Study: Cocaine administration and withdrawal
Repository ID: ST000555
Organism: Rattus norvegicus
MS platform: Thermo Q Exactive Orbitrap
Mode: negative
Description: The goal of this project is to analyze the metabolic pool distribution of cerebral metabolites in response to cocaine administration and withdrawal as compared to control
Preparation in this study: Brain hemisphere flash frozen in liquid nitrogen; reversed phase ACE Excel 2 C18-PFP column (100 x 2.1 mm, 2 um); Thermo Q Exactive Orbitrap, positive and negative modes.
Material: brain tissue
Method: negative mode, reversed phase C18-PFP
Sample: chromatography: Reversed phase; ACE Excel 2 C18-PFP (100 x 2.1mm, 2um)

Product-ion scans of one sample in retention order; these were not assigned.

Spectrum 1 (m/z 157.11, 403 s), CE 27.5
peak_mz | Relative intensity
78.77 | 0.011
98.93 | 0.006
100.93 | 0.041
111.12 | 0.006
112.40 | 0.042
113.15 | 0.059
113.91 | 0.010
114.94 | 0.021
125.11 | 0.009
126.93 | 0.007
128.25 | 0.018
129.06 | 0.020
139.00 | 0.088
140.98 | 0.011
147.08 | 0.010
148.96 | 0.016
157.06 | 1.000

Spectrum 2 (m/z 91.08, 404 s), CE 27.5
peak_mz | Relative intensity
59.07 | 0.042
70.88 | 0.072
88.88 | 0.041
90.95 | 1.000

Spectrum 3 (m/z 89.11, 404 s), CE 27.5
peak_mz | Relative intensity
58.90 | 0.006
89.03 | 1.000

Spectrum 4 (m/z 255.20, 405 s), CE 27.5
peak_mz | Relative intensity
139.07 | 0.020
164.96 | 0.033
210.99 | 0.046
212.27 | 0.056
226.91 | 0.024
235.93 | 0.265
236.87 | 1.000
240.67 | 0.050
242.04 | 0.037
242.78 | 0.023
245.26 | 0.070
245.93 | 0.201
255.10 | 0.291

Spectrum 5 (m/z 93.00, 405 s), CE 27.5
peak_mz | Relative intensity
60.97 | 0.006
93.02 | 1.000

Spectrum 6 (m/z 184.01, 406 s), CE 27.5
peak_mz | Relative intensity
57.02 | 0.143
59.09 | 0.124
69.08 | 0.261
89.07 | 0.564
96.96 | 0.168
98.91 | 0.071
100.90 | 0.085
122.90 | 0.075
139.07 | 1.000
139.95 | 0.306
141.08 | 0.064
146.49 | 0.109
152.18 | 0.074
153.05 | 0.161
154.74 | 0.165
164.94 | 0.703
165.88 | 0.305
167.36 | 0.095

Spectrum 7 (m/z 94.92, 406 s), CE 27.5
peak_mz | Relative intensity
94.90 | 1.000

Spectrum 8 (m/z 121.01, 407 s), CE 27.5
peak_mz | Relative intensity
76.99 | 0.034
92.91 | 0.008
120.99 | 1.000

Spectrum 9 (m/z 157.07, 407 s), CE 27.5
peak_mz | Relative intensity
76.76 | 0.012
86.96 | 0.006
94.96 | 0.016
99.05 | 0.010
101.07 | 0.040
110.97 | 0.021
112.10 | 0.010
113.04 | 0.079
116.97 | 0.006
125.96 | 0.008
128.84 | 0.011
138.60 | 0.019
139.21 | 0.027
157.00 | 1.000

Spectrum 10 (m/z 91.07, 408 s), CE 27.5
peak_mz | Relative intensity
59.06 | 0.071
70.91 | 0.092
88.84 | 0.042
90.95 | 1.000

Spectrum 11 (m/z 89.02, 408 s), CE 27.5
peak_mz | Relative intensity
88.93 | 1.000

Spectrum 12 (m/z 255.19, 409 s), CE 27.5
peak_mz | Relative intensity
120.86 | 0.022
161.10 | 0.027
182.96 | 0.035
193.29 | 0.038
209.98 | 0.021
211.12 | 0.111
213.14 | 0.041
227.08 | 0.032
232.26 | 0.034
235.85 | 0.104
236.85 | 1.000
241.36 | 0.029
245.94 | 0.188
246.77 | 0.115
252.10 | 0.024
255.03 | 0.424

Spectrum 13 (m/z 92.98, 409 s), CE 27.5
peak_mz | Relative intensity
91.93 | 0.010
92.94 | 1.000

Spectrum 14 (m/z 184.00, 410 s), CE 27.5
peak_mz | Relative intensity
57.12 | 0.075
88.93 | 0.536
98.05 | 0.048
100.90 | 0.066
113.05 | 0.060
127.16 | 0.057
138.84 | 1.000
140.11 | 0.142
140.91 | 0.227
153.23 | 0.077
154.00 | 0.065
155.04 | 0.191
155.93 | 0.091
164.97 | 0.697
166.02 | 0.222
168.00 | 0.099
175.03 | 0.063
184.13 | 0.041

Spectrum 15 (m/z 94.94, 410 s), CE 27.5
peak_mz | Relative intensity
94.16 | 0.112
94.99 | 1.000

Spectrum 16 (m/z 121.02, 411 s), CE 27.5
peak_mz | Relative intensity
76.94 | 0.028
120.90 | 1.000

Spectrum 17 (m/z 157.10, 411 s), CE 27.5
peak_mz | Relative intensity
101.00 | 0.009
111.09 | 0.019
113.00 | 0.095
114.11 | 0.006
127.81 | 0.025
129.06 | 0.008
138.09 | 0.008
139.10 | 0.075
140.10 | 0.025
148.04 | 0.006
157.07 | 1.000

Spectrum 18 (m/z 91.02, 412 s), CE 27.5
peak_mz | Relative intensity
58.99 | 0.052
71.02 | 0.106
88.92 | 0.031
90.96 | 1.000

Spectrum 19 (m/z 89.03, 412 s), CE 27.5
peak_mz | Relative intensity
71.04 | 0.011
89.04 | 1.000

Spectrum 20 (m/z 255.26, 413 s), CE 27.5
peak_mz | Relative intensity
164.95 | 0.030
194.90 | 0.120
210.06 | 0.131
211.00 | 0.087
212.10 | 0.117
222.10 | 0.101
233.38 | 0.043
236.28 | 0.315
236.91 | 1.000
238.01 | 0.104
240.12 | 0.046
245.81 | 0.589
246.64 | 0.162
252.37 | 0.021
255.07 | 0.602

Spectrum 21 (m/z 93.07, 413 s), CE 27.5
peak_mz | Relative intensity
92.02 | 0.019
92.97 | 1.000

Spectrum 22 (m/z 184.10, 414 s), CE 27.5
peak_mz | Relative intensity
68.86 | 0.107
71.13 | 0.062
89.03 | 0.339
97.11 | 0.072
106.23 | 0.069
112.97 | 0.092
123.07 | 0.169
124.11 | 0.042
124.86 | 0.038
127.04 | 0.044
139.08 | 1.000
140.35 | 0.089
141.22 | 0.166
142.95 | 0.053
153.11 | 0.070
164.98 | 0.447
166.18 | 0.146
167.04 | 0.050

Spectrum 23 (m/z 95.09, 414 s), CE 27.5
peak_mz | Relative intensity
93.99 | 0.079
94.95 | 1.000

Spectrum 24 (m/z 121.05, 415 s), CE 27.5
peak_mz | Relative intensity
76.99 | 0.039
120.96 | 1.000

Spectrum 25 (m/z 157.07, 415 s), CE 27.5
peak_mz | Relative intensity
73.03 | 0.006
100.99 | 0.025
101.86 | 0.006
110.86 | 0.012
111.99 | 0.069
113.11 | 0.069
116.12 | 0.022
122.12 | 0.005
128.03 | 0.005
129.03 | 0.014
138.15 | 0.014
139.07 | 0.031
156.96 | 1.000

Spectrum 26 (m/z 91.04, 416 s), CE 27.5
peak_mz | Relative intensity
58.93 | 0.073
70.89 | 0.066
89.01 | 0.047
91.04 | 1.000

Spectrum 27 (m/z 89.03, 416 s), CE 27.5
peak_mz | Relative intensity
88.94 | 1.000

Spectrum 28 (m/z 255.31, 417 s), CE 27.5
peak_mz | Relative intensity
110.96 | 0.024
115.22 | 0.035
183.20 | 0.044
195.04 | 0.025
198.92 | 0.025
210.53 | 0.102
211.25 | 0.066
232.53 | 0.069
233.58 | 0.188
235.05 | 0.062
236.00 | 0.089
236.91 | 1.000
237.88 | 0.081
238.85 | 0.067
245.13 | 0.169
246.04 | 0.516
247.13 | 0.084
255.25 | 0.731

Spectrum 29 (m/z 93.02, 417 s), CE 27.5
peak_mz | Relative intensity
92.96 | 1.000

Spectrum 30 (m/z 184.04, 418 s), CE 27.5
peak_mz | Relative intensity
88.99 | 0.472
124.07 | 0.046
125.10 | 0.117
127.04 | 0.121
139.07 | 0.350
139.89 | 0.226
141.08 | 0.272
142.12 | 0.059
143.31 | 0.142
153.94 | 0.043
155.21 | 0.053
155.99 | 0.042
165.03 | 1.000
166.11 | 0.182
167.21 | 0.039
168.07 | 0.057
169.04 | 0.063
184.16 | 0.265
